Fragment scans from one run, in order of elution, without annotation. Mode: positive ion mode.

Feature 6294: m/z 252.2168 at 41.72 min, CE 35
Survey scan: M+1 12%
207.090(100)
208.104(9)

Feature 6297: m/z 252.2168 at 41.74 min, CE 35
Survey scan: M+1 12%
207.091(100)
208.127(9)

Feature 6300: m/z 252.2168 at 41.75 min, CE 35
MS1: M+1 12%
207.090(100)
208.072(11)

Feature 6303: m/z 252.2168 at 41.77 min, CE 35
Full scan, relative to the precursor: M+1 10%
207.034(100)
208.046(10)

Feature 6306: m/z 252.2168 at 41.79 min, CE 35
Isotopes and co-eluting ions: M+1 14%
207.089(100)
208.159(11)

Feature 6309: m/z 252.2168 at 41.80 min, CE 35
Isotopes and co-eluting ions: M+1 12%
207.102(100)
208.086(12)

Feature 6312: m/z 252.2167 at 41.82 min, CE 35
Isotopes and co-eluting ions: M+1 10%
207.082(100)
208.094(10)

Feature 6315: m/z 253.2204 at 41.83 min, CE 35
207.071(100)
208.177(11)

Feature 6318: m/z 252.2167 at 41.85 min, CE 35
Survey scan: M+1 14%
207.084(100)
208.132(12)

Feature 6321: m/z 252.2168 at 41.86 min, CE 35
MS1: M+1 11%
207.084(100)
208.236(11)

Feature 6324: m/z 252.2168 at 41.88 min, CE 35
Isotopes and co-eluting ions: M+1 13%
207.088(100)
208.173(9)

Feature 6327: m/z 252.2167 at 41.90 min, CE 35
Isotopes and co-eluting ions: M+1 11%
207.100(100)
208.102(12)

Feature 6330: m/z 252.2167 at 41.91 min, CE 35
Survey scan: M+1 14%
207.060(100)
208.222(10)

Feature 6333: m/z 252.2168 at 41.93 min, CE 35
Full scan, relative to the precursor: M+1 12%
207.116(100)
208.134(11)

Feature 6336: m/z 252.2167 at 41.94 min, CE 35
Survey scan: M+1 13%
207.050(100)
208.039(9)

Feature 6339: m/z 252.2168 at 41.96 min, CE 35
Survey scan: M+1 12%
207.099(100)
208.109(12)

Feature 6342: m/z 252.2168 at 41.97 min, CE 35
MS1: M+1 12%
207.075(100)
208.099(10)

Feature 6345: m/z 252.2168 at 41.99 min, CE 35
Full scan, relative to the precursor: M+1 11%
207.101(100)
208.204(13)

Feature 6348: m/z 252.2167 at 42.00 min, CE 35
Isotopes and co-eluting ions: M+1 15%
207.058(100)
208.126(8)

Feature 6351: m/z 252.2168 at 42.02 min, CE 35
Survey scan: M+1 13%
207.125(100)
208.121(11)

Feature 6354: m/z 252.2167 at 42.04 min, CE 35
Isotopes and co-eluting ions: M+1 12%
207.130(100)
208.162(12)

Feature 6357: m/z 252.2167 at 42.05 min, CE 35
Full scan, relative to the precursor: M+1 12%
207.081(100)
208.074(12)

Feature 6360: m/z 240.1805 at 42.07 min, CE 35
195.094(100)
133.036(15)
196.125(6)
89.080(6)

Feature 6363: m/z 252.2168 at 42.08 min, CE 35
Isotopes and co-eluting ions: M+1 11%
207.048(100)
208.047(11)

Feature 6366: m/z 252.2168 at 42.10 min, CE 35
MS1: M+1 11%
207.079(100)
208.171(10)

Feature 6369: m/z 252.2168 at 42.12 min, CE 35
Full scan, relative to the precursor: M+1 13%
207.090(100)
208.225(10)

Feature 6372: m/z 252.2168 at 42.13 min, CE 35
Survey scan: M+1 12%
207.013(100)
208.127(10)

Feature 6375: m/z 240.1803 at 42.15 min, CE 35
195.085(100)
133.045(15)
196.133(8)
89.016(6)

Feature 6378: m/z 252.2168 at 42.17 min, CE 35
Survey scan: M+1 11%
207.033(100)
208.029(9)

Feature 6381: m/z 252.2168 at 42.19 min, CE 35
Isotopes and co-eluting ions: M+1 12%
207.122(100)
208.125(11)

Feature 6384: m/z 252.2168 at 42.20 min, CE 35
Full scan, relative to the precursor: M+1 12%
207.023(100)
208.163(11)

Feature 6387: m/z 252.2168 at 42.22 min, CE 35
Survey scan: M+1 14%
207.090(100)
208.113(9)

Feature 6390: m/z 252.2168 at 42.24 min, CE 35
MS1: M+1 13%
207.088(100)
208.103(13)

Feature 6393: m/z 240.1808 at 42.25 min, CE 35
195.070(100)
133.074(15)
196.097(7)
88.984(6)

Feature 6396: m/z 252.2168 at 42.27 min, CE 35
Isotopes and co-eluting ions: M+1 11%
207.071(100)
208.196(11)

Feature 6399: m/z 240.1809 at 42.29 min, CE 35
195.117(100)
133.066(13)
196.170(8)
89.077(5)

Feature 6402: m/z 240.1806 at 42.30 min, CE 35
195.112(100)
133.126(13)
196.132(7)
89.061(7)

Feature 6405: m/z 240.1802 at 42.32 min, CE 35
195.093(100)
133.066(15)
196.127(7)
89.014(6)

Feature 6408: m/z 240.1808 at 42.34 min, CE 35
195.128(100)
132.987(12)
196.112(7)
89.115(5)

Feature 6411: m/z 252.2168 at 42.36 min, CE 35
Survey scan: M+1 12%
207.083(100)
208.098(10)

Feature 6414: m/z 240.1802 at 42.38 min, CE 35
195.094(100)
133.061(14)
196.132(6)
89.063(6)

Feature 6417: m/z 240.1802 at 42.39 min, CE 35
195.056(100)
133.120(12)
196.102(7)
88.982(6)

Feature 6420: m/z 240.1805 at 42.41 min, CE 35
195.131(100)
133.092(11)
196.120(7)
89.099(5)

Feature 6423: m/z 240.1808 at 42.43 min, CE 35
195.074(100)
133.080(14)
196.212(9)
89.003(6)

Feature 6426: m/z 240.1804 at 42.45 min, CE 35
195.117(100)
133.119(14)
89.076(5)
196.135(5)

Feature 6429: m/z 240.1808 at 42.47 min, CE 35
195.046(100)
133.035(14)
196.190(7)
88.983(6)

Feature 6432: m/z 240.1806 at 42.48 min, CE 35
195.087(100)
132.979(13)
196.103(8)
89.049(5)

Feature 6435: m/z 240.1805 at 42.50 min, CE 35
195.125(100)
133.042(14)
196.090(7)
88.944(6)

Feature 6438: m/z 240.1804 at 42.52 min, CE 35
195.118(100)
133.106(12)
196.131(6)
89.068(5)

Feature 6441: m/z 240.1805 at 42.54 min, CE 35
195.115(100)
133.092(15)
196.199(7)
89.001(6)

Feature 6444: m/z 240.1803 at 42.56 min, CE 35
195.101(100)
133.058(15)
196.104(6)
89.075(5)

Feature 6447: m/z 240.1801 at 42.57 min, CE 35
195.121(100)
133.052(15)
196.135(8)
89.116(6)

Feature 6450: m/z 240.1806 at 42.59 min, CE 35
195.089(100)
133.109(14)
196.126(7)
89.046(5)

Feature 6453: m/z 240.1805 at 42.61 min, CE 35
195.118(100)
133.064(13)
196.214(6)
89.052(5)

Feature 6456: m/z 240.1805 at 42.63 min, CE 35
195.075(100)
133.035(15)
196.209(6)
89.007(6)

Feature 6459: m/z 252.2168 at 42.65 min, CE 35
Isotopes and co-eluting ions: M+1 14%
207.074(100)
208.192(11)

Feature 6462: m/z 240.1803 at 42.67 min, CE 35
195.097(100)
133.072(15)
196.089(6)
89.021(6)

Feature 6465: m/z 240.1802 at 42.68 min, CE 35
195.086(100)
133.057(15)
196.174(5)
89.005(5)

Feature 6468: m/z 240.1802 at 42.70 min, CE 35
195.108(100)
133.037(13)
196.182(7)
89.064(6)

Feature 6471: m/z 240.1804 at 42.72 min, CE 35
195.098(100)
132.995(13)
196.233(8)
88.988(5)

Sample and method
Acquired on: LTQ-FT (Thermo Fisher Scientific)
This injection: blank or medium control
Title: Lotus japonicus flower metabolite analysis
Repository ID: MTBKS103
